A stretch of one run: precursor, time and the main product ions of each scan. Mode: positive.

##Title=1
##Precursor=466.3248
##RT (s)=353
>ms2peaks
84.0470: 3
154.9854: 6
294.3032: 100
295.3064: 27
296.3102: 3
312.3143: 24
313.3172: 5
392.2839: 7
448.3109: 4
466.3255: 9

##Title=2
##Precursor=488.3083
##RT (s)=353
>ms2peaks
83.0545: 4
109.0707: 4
176.9706: 27
194.9870: 5
236.1341: 5
294.3009: 4
313.2628: 5
320.2723: 4
367.3140: 4
427.1867: 6
428.2553: 8
429.2669: 4
430.2355: 4
445.2635: 100
446.2714: 15
447.2795: 38
448.2765: 8
485.3786: 5
486.1103: 6
486.4099: 30
488.3130: 5

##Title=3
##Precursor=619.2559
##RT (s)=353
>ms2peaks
125.9634: 4
186.9412: 3
269.9219: 4
287.9335: 4
289.9297: 7
290.9156: 3
291.9253: 4
311.9351: 3
329.9484: 3
331.9431: 11
351.9499: 7
352.9369: 3
353.9457: 4
373.9551: 3
393.9630: 21
395.9622: 5
413.9698: 15
415.9647: 10
416.9531: 3
455.9827: 19
457.9782: 7
475.9897: 21
477.9842: 34
478.9766: 3
540.0047: 100
541.0065: 8
558.0154: 28
619.2558: 3

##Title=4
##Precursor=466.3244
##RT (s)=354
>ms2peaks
154.9872: 8
225.0221: 3
294.3029: 100
295.3061: 23
312.3143: 28
313.3181: 7
392.2865: 5
393.2918: 2
448.3146: 6
449.3255: 2
466.3230: 10

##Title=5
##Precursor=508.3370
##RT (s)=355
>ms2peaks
95.0514: 5
98.9521: 8
104.0760: 83
105.0824: 5
109.0695: 5
124.9092: 12
124.9709: 20
135.0916: 4
154.9851: 8
167.9557: 15
184.0516: 55
275.2549: 4
293.2706: 7
317.1953: 7
336.3117: 10
337.3186: 10
361.3448: 5
367.3128: 100
368.3165: 30
369.3215: 5
448.4518: 5
449.2321: 5
467.2572: 4

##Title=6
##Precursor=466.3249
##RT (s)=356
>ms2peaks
154.9864: 5
294.3028: 100
295.3057: 22
296.3104: 2
312.3145: 23
313.3188: 6
392.2855: 5
448.3131: 5
466.3224: 8

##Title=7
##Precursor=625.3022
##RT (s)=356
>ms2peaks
393.9637: 2
413.9699: 2
455.9837: 2
475.9898: 3
477.9860: 4
523.2682: 2
524.2744: 3
533.2523: 17
534.2573: 8
535.2656: 3
540.0038: 12
541.0078: 2
551.2632: 8
552.2672: 4
558.0146: 4
579.2912: 3
597.2723: 3
607.2906: 4
622.0289: 92
623.0316: 24
625.3022: 100

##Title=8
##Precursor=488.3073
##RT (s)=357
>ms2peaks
90.9426: 4
104.0765: 4
120.9400: 5
176.9683: 43
194.9795: 8
265.1347: 5
301.1571: 5
365.2951: 6
427.2504: 8
445.2121: 3
445.2630: 100
446.2668: 27
447.2717: 4
471.3004: 4
485.3989: 4
486.1071: 4
486.4140: 46
488.3060: 15

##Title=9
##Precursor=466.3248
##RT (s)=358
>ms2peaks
98.9524: 2
154.9868: 5
225.0243: 2
286.0937: 3
294.3028: 100
295.3064: 24
299.0477: 3
305.1086: 3
312.3133: 30
313.3201: 6
392.2859: 5
393.2881: 2
448.3141: 6
449.3130: 3
466.3257: 10

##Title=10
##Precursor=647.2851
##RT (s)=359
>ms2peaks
515.2269: 3
517.2525: 5
521.2302: 7
528.2132: 6
533.2548: 3
539.2388: 100
540.2426: 38
541.2439: 7
555.2298: 6
556.2341: 3
557.2499: 5
558.2444: 3
561.2148: 3
571.2081: 3
573.2518: 5
577.2131: 3
583.2318: 18
584.2352: 9
601.2443: 15
602.2512: 9
611.2613: 31
612.2678: 17
613.2672: 3
625.3000: 8
629.2703: 8
630.2816: 5
644.4705: 3
647.2845: 7

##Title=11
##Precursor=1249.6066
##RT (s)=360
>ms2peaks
551.2584: 2
580.2603: 3
597.2698: 7
598.2746: 4
611.2899: 12
612.2908: 7
613.2929: 3
623.2481: 5
624.2798: 3
625.3032: 100
626.3055: 38
627.3045: 10

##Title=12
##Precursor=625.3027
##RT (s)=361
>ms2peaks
393.9630: 3
455.9805: 3
475.9884: 3
477.9854: 4
524.2747: 2
533.2526: 15
534.2563: 7
535.2658: 3
540.0035: 14
541.0058: 3
551.2628: 9
552.2673: 4
558.0135: 4
579.2941: 2
597.2715: 2
607.2919: 3
622.0289: 100
623.0317: 28
625.3022: 79

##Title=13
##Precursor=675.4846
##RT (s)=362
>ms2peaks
72.0435: 4
105.0360: 3
162.0549: 4
243.1333: 3
331.1931: 4
404.2708: 3
449.3683: 3
583.1697: 3
585.1736: 3
602.2261: 3
628.4147: 4
643.2408: 3
645.2463: 3
646.4842: 3
654.4877: 3
658.2156: 3
667.4825: 3
673.3304: 3
673.4485: 5
675.4855: 100

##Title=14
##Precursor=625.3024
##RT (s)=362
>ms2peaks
331.9429: 2
393.9637: 3
413.9712: 2
455.9822: 3
475.9897: 3
477.9843: 5
533.2532: 10
534.2572: 5
535.2665: 2
540.0038: 14
541.0088: 3
551.2629: 5
552.2655: 2
558.0151: 4
607.2916: 2
622.0288: 100
623.0317: 27
625.3021: 43

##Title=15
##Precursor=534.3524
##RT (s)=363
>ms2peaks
73.0103: 4
79.0205: 5
95.0519: 4
98.9390: 3
111.0467: 4
119.0548: 5
130.0227: 5
163.1264: 3
176.9693: 4
216.0417: 4
223.0448: 9
284.9963: 15
319.2892: 4
320.2955: 3
324.0769: 3
355.0640: 15
362.3293: 26
393.3284: 100
394.3341: 22
395.3287: 5
507.2699: 4
531.3754: 6
532.4182: 5

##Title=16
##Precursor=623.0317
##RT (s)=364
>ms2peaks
269.9232: 4
289.9298: 4
290.9136: 4
331.9428: 9
351.9507: 8
353.9465: 5
373.9561: 4
393.9627: 17
413.9702: 12
415.9653: 11
455.9824: 15
457.9786: 5
475.9888: 17
477.9857: 31
478.9844: 4
533.2531: 11
534.2581: 4
540.0045: 79
541.0054: 9
551.2638: 6
558.0146: 25
559.0135: 4
623.0317: 100

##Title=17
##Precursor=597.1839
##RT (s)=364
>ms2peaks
467.1179: 7
468.1225: 12
469.1227: 6
470.1176: 7
471.1174: 6
482.1415: 14
484.1388: 6
495.1476: 7
496.1516: 11
497.1631: 32
498.1617: 12
499.1614: 16
500.1634: 5
501.1607: 7
503.2421: 5
551.1769: 14
553.1788: 8
554.1719: 6
555.1713: 4
555.2964: 4
568.1430: 20
569.1873: 98
570.1910: 41
571.1852: 51
572.1860: 26
573.1841: 23
582.1597: 5
597.1832: 100

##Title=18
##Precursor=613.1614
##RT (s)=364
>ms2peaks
355.0661: 5
356.0588: 4
461.2238: 3
523.2665: 4
533.2519: 23
534.2592: 14
551.2617: 13
565.1551: 79
565.2790: 5
566.1575: 27
566.2817: 3
567.1559: 52
568.1559: 25
569.1519: 34
570.1556: 11
583.1645: 29
584.1677: 16
585.1672: 21
586.1680: 16
587.1637: 17
588.1674: 5
593.2736: 12
609.3953: 9
610.3986: 16
611.1628: 34
611.2856: 100
611.4074: 4
613.1660: 19

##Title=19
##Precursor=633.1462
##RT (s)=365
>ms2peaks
184.0498: 6
333.2340: 5
349.2668: 4
427.0745: 4
532.2488: 4
537.2447: 4
539.2637: 5
565.1571: 5
580.2545: 6
580.7650: 4
602.2007: 5
611.2885: 4
630.1570: 4
631.4216: 12
633.1496: 100

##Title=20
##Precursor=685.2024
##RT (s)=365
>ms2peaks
521.1342: 6
523.1335: 4
547.1434: 4
548.1168: 11
549.1207: 5
550.1169: 9
551.1289: 4
552.1117: 3
565.1571: 7
567.1642: 4
577.1531: 7
579.1537: 7
593.1519: 100
594.1559: 37
595.1506: 53
596.1510: 25
597.1501: 26
598.1547: 5
621.1481: 12
622.1475: 7
623.1434: 7
625.1462: 3
667.1878: 38
668.1932: 16
669.1883: 24
670.1918: 10
671.1880: 11
685.2010: 5

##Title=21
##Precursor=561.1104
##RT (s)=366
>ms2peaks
80.9110: 2
95.0543: 2
248.9009: 1
349.3535: 2
380.3910: 2
383.3215: 5
405.3804: 3
441.2379: 1
447.2768: 2
504.4942: 2
510.2234: 1
543.0942: 3
558.3387: 2
559.1299: 33
561.1116: 100

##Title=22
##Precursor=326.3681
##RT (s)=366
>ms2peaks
184.1832: 3
186.2000: 27
304.2577: 3
305.2648: 1
326.3671: 100

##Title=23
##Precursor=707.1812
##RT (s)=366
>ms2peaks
80.9159: 5
99.0160: 5
274.1977: 5
387.2812: 6
395.2140: 5
501.2347: 6
587.1655: 6
595.2278: 5
599.1366: 11
608.4698: 5
615.1440: 5
617.1571: 13
619.1501: 6
643.1378: 9
644.1313: 8
645.0001: 5
645.1219: 11
646.1291: 7
647.1230: 9
661.1571: 13
687.4283: 5
689.1761: 33
690.1867: 20
691.1719: 19
692.1755: 10
693.1672: 15
705.1905: 6
707.1737: 100

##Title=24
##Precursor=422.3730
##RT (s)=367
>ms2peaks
134.0728: 1
135.0762: 4
149.0941: 1
153.0132: 1
160.0876: 3
161.0930: 1
162.1045: 2
163.0902: 1
171.0964: 1
174.1069: 1
189.1305: 1
202.1388: 14
203.1456: 1
216.1535: 2
217.1687: 2
295.1759: 1
313.1928: 2
365.1790: 1
422.3708: 100

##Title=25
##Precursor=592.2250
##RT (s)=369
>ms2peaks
124.0837: 23
125.0894: 23
138.1011: 57
152.1193: 46
154.9846: 28
182.1741: 10
208.1893: 14
236.0523: 25
236.2180: 12
250.2395: 44
251.2408: 18
254.0625: 31
264.2530: 14
266.2686: 53
267.2756: 21
278.2701: 100
279.2745: 23
280.2857: 45
281.2879: 14
292.2920: 11
293.2959: 50
355.0679: 14
420.2057: 62
421.2097: 18
553.2831: 15
574.2170: 10
589.4204: 15
592.2214: 17

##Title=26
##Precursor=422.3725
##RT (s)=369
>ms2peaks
98.9514: 1
135.0778: 5
136.0840: 1
149.0915: 1
153.0155: 3
154.0194: 1
154.9869: 1
160.0884: 4
161.0975: 2
162.1021: 2
176.1210: 1
189.1288: 5
202.1399: 16
203.1434: 4
217.1620: 3
222.9181: 1
230.1765: 1
295.1808: 2
296.1833: 2
313.1908: 1
340.2796: 1
341.2896: 1
419.3617: 1
422.3719: 100

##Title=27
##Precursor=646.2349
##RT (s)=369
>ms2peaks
137.1132: 3
176.9711: 24
184.0528: 6
190.1039: 4
194.9824: 100
195.9879: 3
207.9947: 3
208.9988: 3
236.1339: 3
238.0274: 18
320.8885: 6
363.9289: 5
443.2428: 17
444.2492: 8
475.2746: 8
518.3178: 3
542.2400: 3
571.1646: 55
572.1711: 15
585.1790: 7
613.2299: 3
614.2078: 22
643.2659: 9
643.4774: 3
644.0185: 6
644.2766: 3
644.4724: 4
646.2280: 7

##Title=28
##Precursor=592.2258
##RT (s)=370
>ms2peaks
98.9520: 18
110.0693: 8
124.0842: 9
136.0939: 7
138.1036: 32
140.1184: 8
152.1183: 16
154.9864: 16
236.0536: 19
250.2373: 29
254.0672: 31
266.2684: 43
267.2743: 23
278.2694: 62
279.2776: 8
280.2848: 34
284.9958: 7
292.2817: 9
293.2939: 21
299.0491: 9
343.2201: 9
420.2046: 33
438.2170: 7
503.2395: 10
553.2812: 100
579.2714: 7
589.4194: 19
590.3489: 8

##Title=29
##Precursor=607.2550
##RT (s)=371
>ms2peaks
471.2102: 16
472.2177: 12
473.2293: 23
474.2363: 13
483.2155: 6
484.2205: 6
489.2222: 6
500.2161: 12
501.2238: 11
502.2328: 9
503.2122: 13
504.2111: 6
505.2241: 8
517.2222: 14
518.2294: 39
519.2325: 23
520.2430: 28
521.2499: 10
528.2115: 9
530.2231: 6
545.2164: 11
546.2191: 7
547.2290: 6
549.2697: 46
550.2745: 17
577.2386: 8
605.2399: 100
607.2529: 83

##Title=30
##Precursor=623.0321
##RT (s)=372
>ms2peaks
289.9285: 6
331.9437: 10
351.9498: 7
393.9627: 17
395.9590: 4
413.9692: 12
415.9658: 12
455.9835: 16
457.9779: 6
475.9889: 18
477.9846: 31
540.0036: 88
541.0043: 11
558.0156: 29
619.4374: 10
620.4418: 15
623.0319: 100

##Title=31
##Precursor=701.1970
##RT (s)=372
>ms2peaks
509.1283: 5
511.1265: 4
512.1255: 3
541.1536: 6
542.1584: 2
543.1511: 4
565.1562: 2
614.1863: 100
615.1899: 40
616.1841: 56
617.1878: 23
618.1830: 26
619.1863: 4
641.1741: 7
642.1773: 4
643.1724: 4
644.1710: 2
669.1675: 4
671.1697: 4

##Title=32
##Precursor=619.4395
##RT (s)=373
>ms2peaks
125.9632: 3
269.9211: 5
289.9296: 6
290.9136: 3
291.9252: 4
309.9395: 3
331.9427: 11
333.9380: 3
351.9478: 6
353.9476: 5
373.9552: 5
393.9629: 20
395.9595: 5
413.9698: 11
415.9655: 12
455.9842: 17
457.9785: 7
475.9888: 19
477.9862: 36
540.0040: 100
541.0062: 9
558.0147: 33
559.0197: 3
575.2606: 13
576.2633: 5
602.0197: 3
617.2393: 5
619.4399: 37

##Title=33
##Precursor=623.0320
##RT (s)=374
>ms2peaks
287.9334: 4
289.9308: 5
331.9424: 8
351.9502: 6
353.9455: 4
393.9626: 18
413.9706: 11
415.9662: 11
455.9839: 13
457.9797: 5
475.9889: 17
477.9844: 28
540.0045: 82
541.0054: 8
558.0153: 25
623.0315: 100

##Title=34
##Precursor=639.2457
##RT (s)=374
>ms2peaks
331.2136: 3
493.2180: 10
494.2214: 5
503.2048: 10
504.2022: 4
507.2436: 2
535.2322: 3
537.2034: 4
538.2126: 2
550.2233: 4
551.2278: 3
552.2343: 100
553.2391: 39
554.2432: 10
565.2101: 6
566.2100: 4
567.2592: 7
568.2651: 2
579.2257: 5
580.2256: 4
581.2366: 2
607.2191: 3
611.2529: 18
612.2523: 5
637.1467: 2
639.2451: 53

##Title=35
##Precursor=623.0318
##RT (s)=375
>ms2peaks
269.9217: 4
289.9301: 6
290.9148: 4
291.9265: 5
331.9423: 10
351.9507: 8
373.9553: 4
393.9632: 23
413.9701: 15
415.9656: 13
455.9822: 18
457.9780: 6
475.9890: 19
477.9851: 38
478.9821: 4
540.0037: 95
541.0066: 9
558.0160: 29
606.2692: 8
623.0318: 100

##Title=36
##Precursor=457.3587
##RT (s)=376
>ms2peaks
82.9090: 2
84.0097: 15
95.0520: 2
101.0406: 2
109.0696: 3
121.0713: 2
129.0389: 8
130.0220: 100
131.0256: 10
147.0518: 23
275.2578: 4
276.2602: 3
303.1164: 2
310.2988: 6
328.3209: 2
341.1746: 5
341.2954: 2
380.3110: 3
439.3460: 4

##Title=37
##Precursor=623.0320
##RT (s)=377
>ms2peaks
269.9228: 4
287.9344: 4
289.9297: 6
290.9160: 4
291.9247: 4
329.9485: 5
331.9444: 11
333.9393: 4
351.9507: 8
373.9554: 4
393.9625: 20
395.9585: 4
413.9709: 13
415.9658: 12
455.9813: 18
457.9769: 6
475.9898: 20
477.9846: 31
478.9832: 4
540.0037: 90
541.0074: 11
558.0148: 29
559.0162: 4
623.0320: 100

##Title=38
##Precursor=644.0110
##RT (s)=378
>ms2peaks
453.2210: 7
483.2310: 8
490.1876: 7
495.2349: 10
522.2643: 6
526.2510: 7
527.2530: 6
530.3368: 6
539.1808: 6
539.2215: 9
553.2421: 19
554.2481: 100
555.2525: 45
556.2569: 7
581.2395: 14
583.2268: 6
597.2818: 6
609.2363: 8
609.2837: 9
610.2487: 10
611.1485: 8
613.1232: 6
613.2598: 7
623.2469: 9
624.2498: 7
641.2595: 39
642.2656: 14
644.0119: 16

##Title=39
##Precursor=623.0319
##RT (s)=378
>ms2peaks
289.9307: 5
291.9258: 4
331.9435: 9
351.9502: 8
353.9452: 4
393.9641: 19
413.9699: 12
415.9667: 15
455.9835: 17
457.9786: 4
475.9900: 18
477.9851: 32
533.2521: 30
534.2572: 11
535.2647: 5
540.0035: 82
541.0045: 10
551.2647: 8
558.0140: 28
607.2891: 12
608.2964: 4
623.0312: 100

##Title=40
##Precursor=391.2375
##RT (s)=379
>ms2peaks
149.0210: 5
167.0306: 2
177.0655: 5
207.0135: 15
208.0162: 2
209.0136: 3
223.0464: 18
224.0458: 2
225.0254: 35
225.0830: 2
226.0267: 6
227.0183: 3
266.9878: 2
267.1483: 12
281.0355: 5
283.0121: 2
285.1594: 15
289.1479: 2
299.0513: 11
300.0475: 4
301.0471: 3
303.1727: 36
304.1757: 5
307.1629: 2
321.1800: 5
331.2127: 2
389.1893: 2
391.2374: 100

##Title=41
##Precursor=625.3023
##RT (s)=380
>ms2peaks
393.9626: 1
460.2203: 1
461.2289: 1
475.9888: 1
477.9856: 1
495.2668: 1
522.2606: 1
523.2673: 3
524.2739: 3
533.2525: 30
534.2570: 14
535.2647: 6
536.2697: 1
540.0043: 4
551.2639: 9
552.2665: 3
558.0151: 1
561.2493: 2
579.2938: 3
580.2954: 1
597.2709: 3
598.2750: 1
607.2913: 11
608.2952: 5
609.2977: 1
622.0283: 28
623.0315: 7
625.3023: 100

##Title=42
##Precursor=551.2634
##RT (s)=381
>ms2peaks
285.1574: 1
301.1337: 2
303.1723: 3
319.1462: 1
460.2212: 12
461.2252: 5
463.2059: 1
463.3349: 6
473.2385: 1
474.2348: 1
477.2608: 3
478.2669: 1
479.2446: 1
487.2439: 1
491.2423: 1
492.2448: 1
493.2233: 1
495.2690: 1
507.2371: 1
518.2372: 1
522.2220: 2
523.2684: 4
524.2726: 2
533.2538: 19
534.2554: 8
535.2628: 1
549.2477: 2
551.2637: 100

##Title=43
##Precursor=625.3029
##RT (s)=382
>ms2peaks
331.9438: 2
393.9631: 3
413.9716: 2
415.9657: 2
455.9827: 3
475.9876: 4
477.9854: 6
533.2546: 6
534.2557: 3
540.0041: 13
541.0076: 3
558.0159: 5
622.0291: 100
623.0319: 27
625.3021: 17

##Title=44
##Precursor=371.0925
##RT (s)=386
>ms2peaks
73.0107: 22
91.0238: 7
149.0196: 9
150.9995: 3
167.0322: 11
169.0117: 4
225.0239: 5
250.9518: 6
265.0045: 5
266.9846: 53
267.9843: 12
268.9645: 27
269.9652: 5
270.9608: 3
281.0382: 15
282.0348: 2
283.0183: 10
284.0176: 3
284.9962: 100
285.9972: 20
286.9939: 12
299.0490: 43
300.0506: 8
301.0475: 6
303.0071: 9
355.0599: 7

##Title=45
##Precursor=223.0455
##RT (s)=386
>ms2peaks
73.0111: 3
91.0252: 3
150.9990: 6
162.9453: 2
164.9614: 3
169.0110: 9
178.9430: 3
189.0013: 5
190.9803: 74
191.9801: 8
192.9769: 6
194.9739: 2
196.9543: 6
207.0131: 82
208.0129: 10
208.9928: 100
209.9925: 12
210.9892: 6
214.9673: 2

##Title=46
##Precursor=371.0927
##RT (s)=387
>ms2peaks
73.0109: 36
91.0235: 8
132.9869: 5
133.0745: 6
149.0187: 10
151.0018: 4
167.0347: 9
169.0119: 6
177.1037: 4
225.0272: 7
250.9540: 7
265.0059: 5
266.9850: 39
267.9855: 11
268.9644: 42
270.9646: 8
281.0373: 20
283.0155: 14
284.0206: 4
284.9960: 100
285.9951: 15
286.9928: 18
299.0483: 52
300.0508: 11
301.0468: 10
303.0051: 8
355.0605: 12
357.0504: 5

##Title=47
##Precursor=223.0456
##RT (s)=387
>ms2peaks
73.0107: 6
84.9246: 3
132.9890: 5
133.9865: 2
150.9994: 5
154.9961: 2
162.9483: 3
163.9469: 3
169.0107: 5
178.9419: 3
180.9580: 2
189.0011: 5
190.9807: 73
191.9789: 12
192.9747: 4
196.9527: 3
207.0126: 93
208.0153: 10
208.9922: 100
209.9908: 8
210.9891: 10

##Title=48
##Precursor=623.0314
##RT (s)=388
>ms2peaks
289.9304: 5
331.9427: 8
351.9500: 8
353.9458: 4
373.9563: 4
393.9633: 17
413.9711: 9
415.9662: 11
455.9822: 15
457.9768: 5
475.9901: 16
477.9844: 31
540.0033: 78
541.0066: 9
558.0157: 25
623.0317: 100

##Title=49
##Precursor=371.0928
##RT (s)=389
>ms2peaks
73.0109: 45
91.0233: 7
130.9754: 5
149.0194: 14
151.0011: 7
167.0344: 5
169.0154: 5
207.0129: 6
225.0260: 5
250.9531: 11
266.9842: 46
267.9825: 6
268.9633: 23
269.9641: 7
270.9586: 6
281.0403: 11
282.0405: 4
283.0161: 16
284.9964: 100
285.9973: 23
286.9973: 18
299.0470: 36
300.0473: 9
301.0480: 6
303.0090: 8
355.0626: 16
369.2564: 4
369.2869: 4

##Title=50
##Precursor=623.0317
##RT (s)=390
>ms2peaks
289.9297: 6
331.9412: 8
351.9507: 5
393.9630: 16
413.9697: 11
415.9662: 9
455.9833: 15
457.9770: 5
475.9888: 17
477.9857: 28
540.0043: 81
541.0052: 9
558.0144: 24
581.2744: 7
623.0317: 100

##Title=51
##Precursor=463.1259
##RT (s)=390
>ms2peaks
149.0191: 9
167.0324: 7
207.0133: 22
208.0139: 4
223.0453: 58
224.0460: 13
225.0254: 82
226.0252: 17
227.0215: 10
265.0052: 3
266.9844: 6
267.9842: 2
281.0372: 36
282.0380: 12
283.0208: 8
284.0234: 3
284.9962: 12
285.9964: 4
286.9938: 3
297.0691: 4
299.0490: 100
300.0497: 30
301.0470: 15
355.0609: 8
357.0586: 2
359.0184: 2

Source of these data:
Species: Rivulariaceae (cyanobacteria)
Instrument: maXis
Study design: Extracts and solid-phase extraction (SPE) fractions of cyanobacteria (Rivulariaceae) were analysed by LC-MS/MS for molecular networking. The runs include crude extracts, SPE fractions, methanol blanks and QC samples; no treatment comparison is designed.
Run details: method: C18 reversed phase LC-MS/MS, maXis Q-TOF, ESI
Project: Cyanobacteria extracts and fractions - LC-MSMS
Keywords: Rivulariaceae, Cyanobacteria
Repository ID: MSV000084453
